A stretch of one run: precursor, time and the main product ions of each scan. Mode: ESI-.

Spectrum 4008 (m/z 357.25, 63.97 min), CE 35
215.20; 4 | 253.35; 4 | 263.15; 3 | 271.27; 7 | 283.40; 4 | 295.19; 12 | 311.05; 8 | 313.35; 5 | 313.96; 4 | 323.32; 11 | 329.21; 4 | 337.31; 3 | 339.28; 100 | 341.24; 20

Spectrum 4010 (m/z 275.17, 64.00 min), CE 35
257.14; 100

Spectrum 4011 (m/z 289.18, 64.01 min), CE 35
271.21; 100

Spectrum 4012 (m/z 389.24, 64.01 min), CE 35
139.29; 4 | 185.18; 6 | 200.04; 11 | 225.30; 4 | 233.41; 10 | 247.38; 6 | 256.21; 5 | 260.04; 4 | 261.25; 9 | 275.37; 5 | 285.14; 6 | 287.17; 7 | 291.10; 9 | 292.92; 9 | 301.58; 4 | 303.25; 10 | 315.30; 6 | 321.15; 21 | 329.42; 4 | 339.28; 4 | 343.23; 55 | 345.21; 24 | 346.27; 13 | 347.77; 10 | 353.38; 24 | 371.14; 100 | 372.05; 5 | 373.34; 7

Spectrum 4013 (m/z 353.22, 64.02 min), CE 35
259.38; 6 | 265.09; 3 | 307.08; 7 | 309.25; 6 | 311.56; 5 | 335.37; 100 | 336.19; 6 | 337.30; 13

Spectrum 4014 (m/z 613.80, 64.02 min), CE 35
263.94; 47 | 313.23; 13 | 357.34; 15 | 461.72; 28 | 483.61; 13 | 503.62; 38 | 513.13; 16 | 517.36; 66 | 527.76; 22 | 530.13; 40 | 533.23; 84 | 538.65; 15 | 551.10; 49 | 552.39; 23 | 562.74; 18 | 565.01; 13 | 567.02; 82 | 568.17; 33 | 569.76; 100 | 573.88; 55 | 579.09; 80 | 590.95; 57 | 594.37; 18 | 596.29; 31 | 597.15; 24 | 597.82; 100

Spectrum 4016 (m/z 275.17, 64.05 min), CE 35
257.24; 100

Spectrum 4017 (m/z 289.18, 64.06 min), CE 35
271.20; 100 | 273.20; 3

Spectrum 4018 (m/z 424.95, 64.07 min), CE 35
199.35; 13 | 218.96; 15 | 267.31; 19 | 278.98; 13 | 281.51; 9 | 287.48; 17 | 291.39; 12 | 306.99; 11 | 324.97; 10 | 329.06; 37 | 331.22; 15 | 338.46; 30 | 339.27; 17 | 349.14; 21 | 357.24; 17 | 359.31; 17 | 363.60; 10 | 364.64; 36 | 377.83; 19 | 378.84; 85 | 381.10; 100 | 386.13; 11 | 387.52; 22 | 391.03; 13 | 393.97; 10 | 404.99; 13 | 407.43; 49 | 408.95; 16

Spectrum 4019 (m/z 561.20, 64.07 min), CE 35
224.20; 22 | 301.12; 10 | 357.12; 10 | 366.08; 16 | 399.45; 45 | 408.61; 14 | 415.24; 36 | 429.40; 28 | 432.73; 10 | 439.53; 6 | 462.70; 50 | 464.20; 20 | 465.39; 26 | 477.09; 18 | 489.32; 55 | 495.59; 9 | 498.61; 35 | 515.69; 40 | 517.49; 10 | 524.02; 18 | 525.36; 38 | 528.61; 78 | 531.49; 15 | 534.03; 27 | 542.92; 100 | 546.18; 30 | 551.85; 9

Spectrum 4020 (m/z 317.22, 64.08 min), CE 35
271.16; 4 | 281.35; 4 | 283.14; 3 | 299.33; 100

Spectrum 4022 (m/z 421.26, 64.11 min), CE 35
151.19; 11 | 187.04; 9 | 191.06; 4 | 227.35; 6 | 243.01; 7 | 292.87; 9 | 325.36; 30 | 329.04; 9 | 331.38; 11 | 339.37; 44 | 341.50; 21 | 349.23; 9 | 357.46; 59 | 363.12; 6 | 375.16; 100 | 376.22; 7 | 377.07; 44 | 385.30; 14 | 386.26; 53 | 387.16; 19 | 391.12; 18 | 402.26; 22 | 403.19; 47 | 407.39; 9

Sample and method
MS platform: LTQ-FT (Thermo Fisher Scientific)
Sample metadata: blank or medium control
Dataset: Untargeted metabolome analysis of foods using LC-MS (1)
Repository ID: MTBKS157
